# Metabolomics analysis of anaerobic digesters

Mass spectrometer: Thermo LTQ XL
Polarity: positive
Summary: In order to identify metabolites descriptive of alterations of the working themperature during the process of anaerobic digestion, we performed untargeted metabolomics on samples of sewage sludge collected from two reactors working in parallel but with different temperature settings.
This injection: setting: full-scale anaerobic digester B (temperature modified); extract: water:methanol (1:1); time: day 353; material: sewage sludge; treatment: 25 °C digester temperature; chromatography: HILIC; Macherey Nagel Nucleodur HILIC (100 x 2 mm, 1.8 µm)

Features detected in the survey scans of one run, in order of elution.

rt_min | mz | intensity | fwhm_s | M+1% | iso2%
4.75 | 168.122 | 7.7e3 | 24 | - | -
4.77 | 69.044 | 3.6e5 | 12 | - | -
4.77 | 123.092 | 1.2e4 | 24 | - | -
4.77 | 105.042 | 9.5e3 | 27 | - | -
4.80 | 64.015 | 3.6e5 | 9 | - | -
4.80 | 60.044 | 3.0e5 | 9 | 1 | -
4.81 | 259.107 | 1.8e4 | 40 | - | -
4.81 | 199.180 | 1.4e4 | 47 | - | -
4.83 | 69.044 | 3.4e5 | 13 | - | -
4.83 | 268.097 | 8.1e3 | 20 | - | -
4.84 | 99.055 | 7.1e3 | 32 | - | -
4.86 | 118.086 | 9.1e3 | 6 | - | -
4.86 | 195.122 | 8.7e3 | 14 | - | -
4.89 | 466.227 | 9.9e3 | 16 | - | -
4.91 | 124.087 | 1.2e4 | 15 | - | -
4.91 | 350.326 | 9.0e3 | 18 | - | -
4.91 | 322.186 | 7.3e3 | 23 | - | -
4.92 | 242.080 | 5.1e4 | 118 | - | -
4.92 | 415.324 | 1.1e4 | 25 | - | -
4.92 | 137.048 | 9.4e3 | 9 | - | -
4.92 | 364.342 | 7.5e3 | 25 | - | -
4.95 | 320.982 | 7.2e3 | 34 | - | -
4.97 | 64.015 | 3.4e5 | 5 | - | -
4.97 | 152.959 | 1.6e4 | 6 | - | -
4.97 | 286.107 | 1.1e4 | 18 | - | -
4.97 | 286.106 | 9.2e3 | 20 | - | -
4.97 | 168.933 | 7.8e3 | 28 | - | -
5.02 | 69.044 | 3.7e5 | 6 | - | -
5.03 | 126.066 | 1.3e4 | 34 | - | -
5.03 | 286.120 | 1.1e4 | 15 | - | -
5.05 | 287.116 | 8.0e4 | 45 | 8 | -
5.05 | 242.113 | 1.1e4 | 35 | - | -
5.05 | 399.260 | 1.0e4 | 33 | - | -
5.05 | 452.394 | 9.0e3 | 17 | - | -
5.05 | 503.376 | 7.3e3 | 35 | - | -
5.08 | 69.044 | 3.6e5 | 4 | - | -
5.08 | 60.044 | 3.4e5 | 13 | - | -
5.08 | 284.099 | 7.2e3 | 55 | - | -
5.16 | 64.015 | 3.6e5 | 3 | - | -
5.16 | 408.368 | 8.8e3 | 26 | - | -
5.17 | 59.060 | 2.0e5 | 10 | - | -
5.20 | 161.091 | 1.1e4 | 13 | - | -
5.22 | 141.065 | 1.2e4 | 64 | - | -
5.22 | 113.045 | 7.8e3 | 34 | - | -
5.23 | 60.044 | 3.5e5 | 4 | - | -
5.23 | 59.060 | 2.3e5 | 7 | - | -
5.23 | 171.149 | 7.1e4 | 124 | - | -
5.23 | 526.430 | 1.3e4 | 48 | - | -
5.23 | 153.032 | 7.3e3 | 19 | - | -
5.25 | 69.044 | 3.8e5 | 5 | - | -
5.25 | 111.066 | 4.2e4 | 69 | 7 | -
5.25 | 114.091 | 1.3e4 | 14 | - | -
5.26 | 307.043 | 2.4e4 | 54 | - | -
5.26 | 286.105 | 1.2e4 | 11 | - | -
5.26 | 199.038 | 8.5e3 | 20 | - | -
5.30 | 69.044 | 3.7e5 | 4 | - | -
5.30 | 459.350 | 8.0e3 | 55 | - | -
5.31 | 164.110 | 2.1e5 | 29 | - | -
5.31 | 269.088 | 1.9e5 | 65 | 8 | -
5.31 | 391.284 | 1.2e4 | 93 | - | -
5.31 | 216.159 | 7.3e3 | 11 | - | -
5.36 | 73.039 | 1.2e4 | 58 | - | -
5.36 | 570.456 | 7.4e3 | 33 | - | -
5.36 | 322.186 | 7.1e3 | 14 | - | -
5.37 | 164.110 | 2.5e5 | 4 | - | -
5.37 | 182.948 | 2.5e4 | 4 | - | -
5.37 | 143.081 | 1.5e4 | 22 | - | -
5.40 | 161.091 | 1.2e4 | 23 | - | -
5.40 | 122.096 | 8.1e3 | 6 | - | -
5.42 | 251.069 | 1.6e4 | 62 | - | -
5.43 | 286.107 | 1.3e4 | 19 | - | -
5.45 | 286.120 | 1.4e4 | 20 | - | -
5.45 | 364.091 | 1.0e4 | 60 | - | -
5.45 | 205.027 | 7.2e3 | 15 | - | -
5.47 | 64.016 | 7.9e3 | 6 | - | -
5.48 | 60.044 | 3.5e5 | 20 | - | -
5.48 | 144.982 | 8.7e4 | 49 | - | -
5.48 | 306.263 | 1.3e4 | 52 | - | -
5.50 | 163.017 | 4.1e4 | 78 | - | -
5.50 | 113.070 | 1.4e4 | 29 | - | -
5.51 | 142.016 | 3.1e4 | 36 | - | -
5.51 | 286.109 | 1.6e4 | 6 | - | -
5.51 | 380.337 | 7.3e3 | 21 | - | -
5.53 | 59.060 | 2.8e5 | 19 | - | -
5.53 | 165.113 | 1.7e4 | 22 | - | -
5.53 | 380.191 | 1.6e4 | 17 | - | -
5.54 | 114.091 | 1.5e4 | 48 | - | -
5.56 | 175.107 | 9.1e3 | 22 | - | -
5.57 | 74.096 | 6.0e4 | 107 | - | -
5.59 | 326.066 | 8.1e3 | 25 | - | -
5.60 | 363.164 | 1.1e4 | 12 | - | -
5.60 | 401.120 | 1.1e4 | 10 | - | -
5.60 | 358.368 | 9.0e3 | 30 | - | -
5.62 | 60.044 | 3.6e5 | 8 | - | -
5.62 | 370.295 | 4.7e4 | 145 | - | -
5.62 | 129.065 | 1.3e4 | 61 | - | -
5.62 | 105.042 | 1.3e4 | 12 | - | -
5.62 | 325.072 | 1.1e4 | 23 | - | -
5.63 | 414.321 | 3.7e4 | 151 | - | -
5.63 | 468.389 | 8.0e3 | 69 | - | -
